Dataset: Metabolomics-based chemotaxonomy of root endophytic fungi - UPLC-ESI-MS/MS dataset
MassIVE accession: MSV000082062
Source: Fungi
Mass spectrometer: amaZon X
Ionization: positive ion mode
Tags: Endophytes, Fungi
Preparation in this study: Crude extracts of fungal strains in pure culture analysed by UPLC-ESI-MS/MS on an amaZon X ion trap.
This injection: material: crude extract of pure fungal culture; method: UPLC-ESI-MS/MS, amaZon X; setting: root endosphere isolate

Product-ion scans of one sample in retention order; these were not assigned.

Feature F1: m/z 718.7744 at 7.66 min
peaks <- data.frame(MZ = c(263.9975, 343.9816, 374.0385, 558.1228, 576.1486, 584.0824, 602.0991, 620.1581, 646.1413, 664.1675, 665.0922, 666.1340, 682.1196, 683.1675, 684.1282, 700.1682, 701.1710, 702.1353),
  int = c(359, 360, 360, 507, 413, 456, 481, 334, 429, 999, 436, 429, 858, 343, 311, 823, 397, 557))

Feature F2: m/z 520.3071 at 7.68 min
peaks <- data.frame(MZ = c(281.9591, 339.8967, 367.9284, 392.9480, 406.0224, 408.9398, 410.0122, 411.0679, 412.0343, 428.9635, 464.9594, 476.9386, 484.0534, 485.9906, 490.1161, 500.0302, 501.0145, 502.0452),
  int = c(123, 134, 229, 518, 130, 730, 275, 330, 119, 157, 119, 143, 266, 139, 229, 999, 287, 783))

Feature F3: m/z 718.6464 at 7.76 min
peaks <- data.frame(MZ = c(358.0033, 360.0274, 556.0979, 558.1039, 574.0858, 602.1277, 620.1068, 628.0992, 638.1002, 646.1150, 664.0910, 665.1815, 682.1882, 683.1539, 684.1663, 700.1454, 701.1511, 702.1406),
  int = c(97, 85, 91, 66, 74, 91, 90, 95, 101, 84, 180, 59, 253, 168, 81, 999, 389, 131))

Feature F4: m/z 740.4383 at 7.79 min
peaks <- data.frame(MZ = c(416.0306, 468.0845, 516.1174, 517.0209, 545.1786, 577.3035, 599.2095, 602.1783, 634.0826, 662.1252, 680.1627, 693.7784, 698.1427, 706.2098, 721.0710, 722.1583, 724.2013, 724.6514),
  int = c(588, 291, 931, 633, 373, 448, 346, 495, 999, 633, 653, 368, 575, 316, 586, 877, 334, 307))

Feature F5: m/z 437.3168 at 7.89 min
peaks <- data.frame(MZ = c(136.9593, 159.0199, 197.0533, 209.1152, 210.0532, 240.8656, 258.9284, 264.9578, 277.0216, 283.0411, 283.9315, 284.0928, 299.1460, 302.8927, 303.9913, 354.9905, 403.0218, 416.9904),
  int = c(109, 53, 99, 131, 70, 73, 56, 49, 49, 188, 714, 71, 54, 999, 71, 93, 191, 217))

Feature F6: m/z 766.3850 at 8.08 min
peaks <- data.frame(MZ = c(438.9907, 447.9629, 466.0221, 482.1656, 504.9593, 530.0251, 537.3593, 546.0850, 550.0533, 618.2164, 641.1047, 650.2358, 668.1196, 730.0967, 731.2321, 747.1414, 748.1646, 750.1507),
  int = c(235, 257, 231, 374, 278, 219, 334, 285, 293, 322, 209, 367, 364, 602, 284, 296, 999, 415))

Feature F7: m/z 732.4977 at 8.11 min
peaks <- data.frame(MZ = c(266.0220, 318.0563, 364.8662, 430.8657, 445.8030, 487.9594, 501.1277, 505.1782, 505.9961, 541.0467, 549.1368, 642.1469, 670.1754, 672.1734, 688.1102, 697.1489, 713.1285, 716.2728),
  int = c(136, 999, 132, 132, 132, 235, 210, 169, 183, 250, 170, 132, 414, 209, 144, 135, 283, 290))

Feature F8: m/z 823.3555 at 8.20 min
peaks <- data.frame(MZ = c(376.9716, 394.0070, 394.9514, 436.9537, 437.9575, 438.9425, 734.3112, 735.0572, 735.2927, 760.3198, 761.2814, 778.2780, 779.2876, 780.2241, 786.2613, 787.3652, 804.2701, 805.2560),
  int = c(271, 684, 410, 814, 565, 771, 610, 152, 341, 999, 635, 805, 651, 150, 230, 141, 514, 301))

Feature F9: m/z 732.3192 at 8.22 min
peaks <- data.frame(MZ = c(300.0576, 376.1158, 387.9904, 394.0154, 425.0222, 436.9904, 437.9871, 458.9500, 615.9909, 670.3461, 673.0843, 676.0543, 688.1915, 689.2175, 690.2484, 713.0638, 713.4024, 714.2532),
  int = c(544, 491, 531, 631, 467, 441, 577, 697, 515, 999, 927, 519, 656, 494, 755, 815, 491, 757))

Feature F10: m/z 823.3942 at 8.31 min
peaks <- data.frame(MZ = c(370.8690, 387.0227, 394.0906, 473.9525, 651.9908, 668.9597, 705.3663, 760.2977, 761.3905, 778.2488, 779.3973, 781.4126, 804.1183, 804.3717, 805.3505, 806.0152, 806.4008, 807.4601),
  int = c(648, 556, 514, 624, 529, 614, 736, 533, 654, 402, 999, 657, 400, 642, 974, 542, 535, 437))

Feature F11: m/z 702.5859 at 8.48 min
peaks <- data.frame(MZ = c(248.8350, 296.0348, 369.9628, 388.0737, 396.8970, 431.9594, 558.0330, 576.1180, 602.0568, 605.0648, 620.1216, 622.0599, 666.1804, 683.4114, 684.1342, 684.7490, 685.1370, 686.1136),
  int = c(83, 101, 60, 107, 77, 68, 63, 68, 67, 90, 121, 80, 164, 104, 999, 99, 443, 121))

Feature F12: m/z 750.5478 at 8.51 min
peaks <- data.frame(MZ = c(406.0563, 436.9767, 453.2407, 479.8986, 482.0220, 619.9911, 638.2112, 648.9930, 657.3659, 669.2720, 696.2607, 697.0502, 714.1909, 715.2022, 732.0119, 732.2130, 732.9072, 733.2239),
  int = c(256, 384, 253, 326, 308, 258, 306, 395, 395, 255, 275, 574, 999, 360, 766, 648, 389, 410))

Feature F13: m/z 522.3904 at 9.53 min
peaks <- data.frame(MZ = c(183.9789, 184.7940, 199.9903, 353.0425, 365.3343, 377.1777, 395.0846, 433.1156, 460.2088, 476.0850, 478.8974, 492.0286, 492.9864, 504.1609, 505.2209),
  int = c(821, 63, 67, 107, 89, 97, 70, 95, 57, 48, 95, 268, 76, 999, 218))

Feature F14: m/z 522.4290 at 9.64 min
peaks <- data.frame(MZ = c(183.9063, 504.1519, 505.1509, 506.2372),
  int = c(377, 999, 454, 50))

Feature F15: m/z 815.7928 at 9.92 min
peaks <- data.frame(MZ = c(330.9978, 390.9280, 463.0008, 464.0126, 479.1197, 523.1044, 551.1111, 552.0904, 567.1128, 595.1906, 596.2670, 689.2958, 690.2434, 729.3290, 730.2888, 731.2065, 753.0845, 796.4755),
  int = c(57, 87, 188, 67, 72, 85, 204, 87, 71, 103, 61, 145, 108, 999, 354, 106, 55, 88))

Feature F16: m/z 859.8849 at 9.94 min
peaks <- data.frame(MZ = c(434.8110, 507.1151, 523.0549, 567.1926, 595.2669, 611.2178, 613.0480, 639.2458, 689.2107, 773.3938, 774.3375, 774.4611, 775.3079, 778.7112, 779.4128, 797.1094, 827.1467, 842.0640),
  int = c(186, 174, 162, 265, 195, 319, 195, 286, 186, 999, 527, 211, 282, 189, 168, 152, 159, 149))

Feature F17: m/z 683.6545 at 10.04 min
peaks <- data.frame(MZ = c(226.9296, 286.9856, 330.8171, 331.9594, 400.7803, 418.8924, 435.0097, 462.9806, 482.2409, 516.2005, 522.9282, 557.1156, 558.0887, 597.1854, 598.1426, 599.9759, 642.8276, 681.4308),
  int = c(133, 244, 121, 144, 215, 747, 178, 194, 197, 131, 119, 380, 273, 999, 241, 225, 152, 168))

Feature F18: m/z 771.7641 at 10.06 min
peaks <- data.frame(MZ = c(232.8359, 357.0532, 390.8972, 418.9933, 434.9894, 483.1066, 507.1859, 507.9715, 523.1423, 537.2406, 555.0227, 645.2092, 683.2408, 685.2695, 686.2905, 698.9279, 736.2838, 755.0851),
  int = c(494, 255, 316, 409, 450, 427, 734, 206, 465, 217, 292, 855, 224, 999, 689, 202, 311, 262))

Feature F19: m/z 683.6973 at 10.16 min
peaks <- data.frame(MZ = c(267.0845, 323.0840, 329.9907, 352.8657, 418.9990, 475.2720, 503.1504, 520.8981, 539.1156, 554.8131, 557.2360, 558.0975, 597.2037, 599.9614, 646.2208, 647.2206, 666.5510, 667.3030),
  int = c(387, 319, 431, 759, 999, 339, 451, 444, 878, 390, 331, 331, 824, 902, 684, 444, 385, 695))

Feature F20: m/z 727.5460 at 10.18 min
peaks <- data.frame(MZ = c(270.9602, 414.0016, 417.9057, 448.3030, 463.0384, 490.0592, 492.0220, 508.0536, 513.3978, 552.1819, 601.2341, 624.2405, 641.1957, 642.5556, 679.9653, 682.2583, 684.2255, 710.3961),
  int = c(683, 677, 499, 453, 983, 445, 492, 505, 452, 618, 880, 891, 482, 501, 618, 645, 663, 999))

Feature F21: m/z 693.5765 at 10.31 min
peaks <- data.frame(MZ = c(241.0217, 374.8840, 382.1158, 410.0036, 467.1306, 484.0423, 486.1787, 511.0528, 528.0892, 547.0224, 562.2903, 563.2405, 597.3975, 603.3029, 605.2509, 622.0845, 661.9089, 675.3172),
  int = c(356, 332, 254, 375, 386, 397, 275, 281, 369, 630, 282, 275, 415, 227, 325, 341, 269, 999))

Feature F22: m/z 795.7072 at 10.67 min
peaks <- data.frame(MZ = c(263.0844, 353.9616, 452.0529, 540.9904, 597.0849, 600.1511, 613.2045, 614.1885, 629.4343, 668.1162, 679.3658, 712.9590, 732.0219, 732.5848, 744.2462, 776.3922, 777.4019, 779.4907),
  int = c(71, 98, 67, 70, 111, 70, 999, 222, 104, 66, 82, 103, 142, 78, 105, 128, 110, 75))

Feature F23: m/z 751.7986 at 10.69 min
peaks <- data.frame(MZ = c(318.0530, 398.0221, 569.2076, 570.1611, 590.2092, 601.3350, 610.2095, 667.9618, 668.3696, 671.2823, 683.9903, 706.3660, 708.5865, 709.2141, 724.2723, 732.2546, 733.2463, 733.4957),
  int = c(46, 46, 999, 301, 77, 54, 91, 89, 54, 184, 54, 55, 42, 222, 66, 63, 47, 60))

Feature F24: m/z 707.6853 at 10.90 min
peaks <- data.frame(MZ = c(209.0218, 409.9594, 438.7408, 466.9337, 541.9998, 543.0530, 544.1842, 606.0537, 624.0459, 625.7153, 632.2413, 647.3969, 653.2434, 664.3344, 683.0847, 688.3203, 689.1898, 690.8358),
  int = c(319, 324, 354, 887, 678, 434, 999, 290, 483, 602, 520, 406, 337, 380, 497, 841, 423, 341))

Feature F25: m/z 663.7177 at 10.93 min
peaks <- data.frame(MZ = c(208.8651, 215.8966, 304.8979, 385.0819, 412.1468, 425.3975, 426.8346, 439.0528, 484.1161, 484.8965, 546.4592, 551.1597, 575.1150, 581.0201, 626.8276, 644.3762, 645.2100, 646.3254),
  int = c(503, 435, 332, 326, 344, 289, 310, 256, 394, 273, 467, 999, 257, 311, 367, 785, 333, 585))

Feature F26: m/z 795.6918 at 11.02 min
peaks <- data.frame(MZ = c(263.0219, 385.0536, 468.0532, 554.0219, 567.0842, 573.2406, 618.5529, 639.1490, 671.5842, 705.0218, 711.8970, 713.2800, 748.2733, 751.1810, 759.2717, 777.2762, 777.6014, 779.1975),
  int = c(427, 468, 379, 548, 544, 361, 503, 588, 503, 515, 766, 999, 363, 385, 386, 366, 463, 318))

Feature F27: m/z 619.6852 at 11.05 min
peaks <- data.frame(MZ = c(183.1152, 226.9267, 324.0219, 344.8969, 372.0219, 375.3968, 423.9282, 430.8967, 527.3656, 535.9957, 536.8645, 537.0452, 572.1113, 575.0297, 599.9500, 601.0845, 601.9280, 605.8041),
  int = c(253, 175, 227, 251, 434, 206, 445, 766, 332, 327, 334, 461, 187, 478, 650, 999, 340, 176))

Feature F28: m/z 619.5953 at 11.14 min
peaks <- data.frame(MZ = c(192.9907, 250.8965, 252.7724, 308.9280, 320.8971, 427.0221, 435.9904, 466.8965, 470.9911, 499.2141, 518.1779, 539.1161, 540.3656, 559.1783, 584.1777, 586.4329, 601.4279, 603.0907),
  int = c(73, 149, 224, 99, 152, 158, 127, 97, 280, 999, 126, 68, 196, 73, 68, 102, 100, 277))

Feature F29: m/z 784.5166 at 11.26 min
peaks <- data.frame(MZ = c(339.0510, 364.8969, 407.8710, 418.8967, 448.9989, 467.0843, 488.8517, 501.1416, 507.9283, 527.2619, 545.1471, 713.3969, 747.3601, 751.1786, 766.0595, 766.4111, 767.3517, 768.3472),
  int = c(742, 632, 470, 360, 465, 859, 367, 467, 456, 733, 451, 531, 807, 380, 999, 546, 448, 413))

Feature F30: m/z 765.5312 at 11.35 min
peaks <- data.frame(MZ = c(375.1468, 392.9283, 394.9595, 483.0784, 496.0839, 559.2095, 569.2154, 570.2119, 571.3967, 581.0217, 584.0590, 618.5401, 662.1900, 672.1988, 684.3356, 685.2476, 745.6321, 748.9916),
  int = c(137, 139, 138, 176, 145, 203, 999, 378, 133, 142, 135, 133, 149, 134, 228, 186, 217, 144))

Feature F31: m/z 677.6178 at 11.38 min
peaks <- data.frame(MZ = c(311.9749, 312.7411, 462.0680, 462.9355, 481.0783, 482.0772, 508.9282, 567.0856, 581.1469, 656.1142, 661.6171, 662.2509),
  int = c(105, 74, 72, 115, 999, 117, 41, 81, 41, 47, 74, 41))

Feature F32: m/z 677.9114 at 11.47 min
peaks <- data.frame(MZ = c(202.9595, 329.1189, 394.9250, 428.0273, 461.3107, 462.7086, 462.9069, 466.9904, 481.0528, 535.1781, 594.2152, 595.0446, 597.0420, 598.1709, 601.2094, 638.2095, 659.4497, 660.2405),
  int = c(214, 246, 551, 194, 437, 555, 622, 198, 422, 324, 199, 999, 738, 926, 316, 181, 195, 253))

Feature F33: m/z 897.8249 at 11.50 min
peaks <- data.frame(MZ = c(377.2098, 437.7198, 439.0226, 467.1329, 480.9956, 482.1326, 599.1235, 616.2252, 640.0888, 640.4838, 641.3376, 653.2611, 693.2100, 817.2026, 851.3004, 878.3069, 878.5821, 881.4025),
  int = c(619, 534, 402, 378, 401, 666, 449, 400, 865, 766, 856, 681, 940, 999, 511, 439, 537, 392))

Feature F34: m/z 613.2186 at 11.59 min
peaks <- data.frame(MZ = c(172.9850, 215.0531, 219.8966, 294.9905, 347.8965, 371.0598, 371.9910, 397.9367, 411.9909, 530.7131, 531.0486, 531.4783, 532.0064, 533.0588, 566.0536, 594.4275, 595.5203, 597.0789),
  int = c(58, 82, 94, 64, 70, 101, 57, 89, 92, 109, 999, 61, 344, 58, 55, 59, 55, 91))

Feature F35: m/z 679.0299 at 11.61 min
peaks <- data.frame(MZ = c(461.0053, 461.8718, 462.0641, 596.6252, 597.1770, 598.1823, 599.1859, 600.1193, 677.3970),
  int = c(213, 98, 74, 63, 494, 449, 135, 60, 999))

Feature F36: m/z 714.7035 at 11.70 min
peaks <- data.frame(MZ = c(310.0276, 313.0493, 622.2731, 640.3354, 641.3685, 695.5358, 696.3307, 697.0089, 697.3155, 698.4453),
  int = c(57, 45, 40, 446, 279, 41, 999, 102, 369, 42))

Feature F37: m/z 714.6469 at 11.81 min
peaks <- data.frame(MZ = c(309.9672, 313.1317, 365.9117, 435.2061, 475.1371, 639.2813, 640.2794, 640.4661, 641.2946, 665.9169, 695.5168, 695.7271, 696.3506, 697.0117, 697.3154),
  int = c(44, 44, 59, 43, 48, 53, 446, 61, 286, 41, 44, 75, 999, 101, 432))

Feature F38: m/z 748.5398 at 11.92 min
peaks <- data.frame(MZ = c(347.0577, 411.4298, 488.1159, 510.0488, 510.8001, 511.1488, 591.3972, 607.3348, 631.3725, 655.3036, 665.1176, 666.1862, 673.9083, 675.2408, 696.8654, 701.4568, 725.8657, 732.4963),
  int = c(191, 337, 199, 999, 613, 411, 237, 197, 209, 178, 434, 420, 211, 220, 179, 208, 198, 270))

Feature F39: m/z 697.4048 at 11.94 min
peaks <- data.frame(MZ = c(262.9948, 269.8661, 307.9169, 395.9283, 409.0330, 421.9206, 440.8949, 452.9908, 497.0825, 563.1545, 569.3032, 582.1633, 583.0533, 627.3027, 636.3357, 670.0542, 670.8658, 682.2128),
  int = c(127, 101, 112, 115, 111, 332, 224, 106, 160, 205, 117, 999, 119, 91, 148, 129, 98, 117))

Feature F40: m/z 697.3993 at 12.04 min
peaks <- data.frame(MZ = c(285.9593, 295.1783, 461.1157, 464.0219, 497.0670, 506.0534, 556.3029, 578.5540, 582.1056, 583.0859, 584.0847, 615.0532, 653.2719, 662.5222, 678.0794, 678.3800, 679.2988, 680.4288),
  int = c(699, 999, 417, 450, 683, 677, 408, 388, 615, 403, 950, 778, 400, 482, 431, 634, 478, 454))

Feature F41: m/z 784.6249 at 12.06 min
peaks <- data.frame(MZ = c(340.9279, 414.0532, 500.9057, 527.1406, 529.2293, 567.1155, 600.3918, 607.1157, 669.3990, 703.0765, 712.5056, 739.2051, 753.2720, 765.1927, 765.4856, 766.5285, 767.7683, 782.9282),
  int = c(797, 683, 591, 999, 702, 564, 477, 555, 804, 500, 730, 837, 451, 944, 639, 793, 991, 813))

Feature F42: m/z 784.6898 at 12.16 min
peaks <- data.frame(MZ = c(361.2719, 364.9281, 369.2404, 377.7423, 466.2099, 501.0845, 505.0530, 528.0531, 529.1800, 547.1156, 577.3655, 587.2721, 611.2087, 640.1470, 700.3799, 700.8677, 702.7375, 782.9285),
  int = c(607, 691, 597, 345, 999, 356, 427, 598, 436, 634, 670, 497, 391, 354, 725, 981, 529, 354))

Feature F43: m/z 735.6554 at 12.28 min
peaks <- data.frame(MZ = c(341.1472, 378.0089, 394.1782, 402.0217, 462.1780, 480.0295, 497.0765, 579.2467, 589.2717, 652.0989, 653.3415, 653.8730, 654.2139, 671.1783, 688.0835, 689.3655, 690.2567, 718.2133),
  int = c(388, 486, 420, 559, 411, 587, 808, 596, 341, 888, 672, 532, 521, 437, 391, 345, 999, 952))

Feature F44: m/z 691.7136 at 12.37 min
peaks <- data.frame(MZ = c(323.0219, 409.0100, 412.2007, 452.9553, 455.1771, 527.0221, 549.6477, 550.3817, 551.3074, 593.4594, 610.9942, 621.5226, 645.5222, 658.3417, 672.9522, 674.3232, 675.3032, 686.3658),
  int = c(257, 514, 246, 419, 545, 452, 417, 580, 340, 314, 339, 280, 344, 299, 452, 999, 260, 280))

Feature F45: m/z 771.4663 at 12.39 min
peaks <- data.frame(MZ = c(489.2263, 490.2690, 493.2666, 513.2505, 515.2269, 516.1690, 517.2335, 597.2839, 598.3706, 599.3094, 599.5055, 600.3942, 688.2838, 707.4594, 711.3406, 724.1787, 752.2487, 753.4283),
  int = c(701, 150, 88, 93, 999, 149, 123, 96, 70, 242, 208, 193, 130, 62, 62, 67, 77, 60))

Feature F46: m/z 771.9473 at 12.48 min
peaks <- data.frame(MZ = c(394.8998, 414.8033, 445.9593, 489.1682, 490.2009, 515.2120, 516.1979, 517.1632, 577.3998, 599.3571, 600.4191, 601.3378, 651.2863, 689.4304, 703.3342, 727.4467, 751.9965, 755.4613),
  int = c(98, 81, 91, 733, 97, 999, 585, 140, 193, 431, 193, 110, 80, 143, 70, 152, 82, 72))

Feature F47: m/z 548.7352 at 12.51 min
peaks <- data.frame(MZ = c(167.9906, 171.9904, 247.1155, 252.1154, 280.1469, 281.9594, 292.1631, 299.8981, 300.2338, 308.9596, 318.1419, 357.1798, 419.0881, 428.8653, 445.1469, 468.9707, 529.2845, 530.1650),
  int = c(228, 274, 370, 367, 692, 312, 415, 361, 783, 244, 618, 413, 489, 226, 235, 999, 698, 602))

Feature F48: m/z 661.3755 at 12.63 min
peaks <- data.frame(MZ = c(248.8970, 256.0844, 304.8969, 357.0843, 405.0124, 409.1787, 432.9594, 459.2404, 488.9594, 490.3034, 494.9034, 542.1469, 579.8341, 587.1467, 631.3401, 631.4910, 642.1531, 643.5488),
  int = c(525, 500, 563, 457, 517, 530, 506, 622, 542, 526, 824, 454, 635, 656, 993, 465, 999, 819))

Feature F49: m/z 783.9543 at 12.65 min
peaks <- data.frame(MZ = c(370.9280, 487.2094, 493.0222, 501.1637, 502.1861, 527.1431, 528.1696, 529.3516, 599.4267, 600.3856, 603.4457, 625.3340, 626.3382, 700.2582, 701.5769, 721.1787, 749.3240, 767.4645),
  int = c(137, 244, 189, 999, 440, 625, 187, 443, 550, 380, 254, 152, 135, 181, 158, 153, 151, 158))

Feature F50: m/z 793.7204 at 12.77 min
peaks <- data.frame(MZ = c(394.8364, 513.1378, 514.4939, 515.1494, 538.6157, 541.0534, 621.3884, 623.2954, 664.8658, 668.3970, 673.7153, 709.3864, 710.3700, 711.1737, 718.5368, 719.3033, 722.8978, 724.2198),
  int = c(409, 369, 393, 298, 311, 283, 272, 272, 248, 345, 275, 568, 606, 999, 733, 286, 359, 778))

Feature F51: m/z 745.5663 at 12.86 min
peaks <- data.frame(MZ = c(341.1263, 387.0198, 388.0358, 489.1799, 565.6942, 566.2053, 566.7378, 567.2129, 567.6567, 568.4663, 727.5557),
  int = c(111, 233, 105, 119, 44, 999, 659, 401, 113, 40, 41))

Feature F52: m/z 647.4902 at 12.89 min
peaks <- data.frame(MZ = c(212.9584, 250.8654, 290.9129, 328.8968, 346.0532, 350.0768, 366.8969, 441.1411, 476.1447, 479.0225, 536.1809, 564.6158, 591.1698, 591.3644, 592.1682, 629.2097, 629.7138, 630.3492),
  int = c(171, 141, 333, 186, 230, 353, 156, 746, 321, 144, 219, 192, 999, 154, 391, 177, 183, 334))

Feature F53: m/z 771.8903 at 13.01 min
peaks <- data.frame(MZ = c(489.2686, 490.2433, 494.0859, 515.2381, 516.1768, 599.3619, 600.3598, 600.5422, 601.4733, 628.2722, 668.4291, 680.3030, 696.0850, 699.4546, 752.3300, 752.9372, 753.4773, 755.4518),
  int = c(775, 297, 124, 999, 222, 413, 107, 102, 121, 138, 165, 116, 142, 263, 255, 277, 178, 184))

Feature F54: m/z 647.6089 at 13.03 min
peaks <- data.frame(MZ = c(272.9564, 290.9143, 328.9269, 333.0417, 337.0618, 347.0102, 385.0251, 441.0692, 442.1043, 535.1339, 564.9999, 565.3564, 566.9108, 591.2756, 592.5151, 593.2539, 608.3973, 613.2885),
  int = c(106, 123, 144, 137, 105, 77, 184, 999, 197, 75, 197, 90, 101, 413, 77, 95, 70, 502))

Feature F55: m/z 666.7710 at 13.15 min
peaks <- data.frame(MZ = c(268.9592, 283.1083, 284.1600, 309.1667, 310.1445, 311.2291, 312.1168, 328.8656, 460.0845, 582.8910, 584.9392, 608.2566, 609.3990, 621.2316, 631.3245, 633.3664, 647.4491, 650.5057),
  int = c(55, 999, 239, 946, 156, 58, 141, 72, 82, 63, 84, 57, 62, 94, 103, 69, 226, 100))

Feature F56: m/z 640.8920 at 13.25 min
peaks <- data.frame(MZ = c(222.9281, 255.0531, 283.1080, 283.9550, 311.1719, 456.3032, 457.9590, 491.1155, 515.9593, 545.7721, 548.4286, 557.1790, 580.3706, 596.2256, 621.5221),
  int = c(61, 92, 999, 101, 91, 75, 50, 55, 120, 62, 49, 47, 44, 66, 61))

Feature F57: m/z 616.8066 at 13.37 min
peaks <- data.frame(MZ = c(304.0358, 304.9626, 309.1684, 310.1700, 318.1466, 319.1155, 330.1428, 331.0238, 358.0603, 360.0237, 360.1695, 529.2405, 543.3031, 574.3459, 580.4622, 598.1158, 598.3929, 599.3939),
  int = c(312, 155, 999, 296, 133, 325, 243, 200, 176, 476, 167, 237, 217, 159, 148, 168, 314, 156))

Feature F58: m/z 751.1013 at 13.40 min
peaks <- data.frame(MZ = c(592.1997, 703.4341, 709.3005, 710.2970, 711.2779, 749.4421),
  int = c(41, 63, 999, 618, 498, 47))

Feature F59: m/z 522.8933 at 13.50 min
peaks <- data.frame(MZ = c(265.0829, 270.2900, 271.1779, 298.1525, 445.3351, 459.4274, 477.2721),
  int = c(65, 255, 347, 999, 263, 74, 219))

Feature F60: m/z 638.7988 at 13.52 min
peaks <- data.frame(MZ = c(255.0527, 283.1493, 284.0412, 295.1155, 311.1436, 312.1159, 329.2449, 343.0218, 357.0531, 367.1158, 381.9593, 385.2093, 467.1785, 469.1178, 486.1154, 602.3654, 603.2413, 622.2087),
  int = c(59, 585, 78, 102, 999, 86, 111, 174, 85, 62, 43, 49, 95, 78, 63, 48, 120, 68))
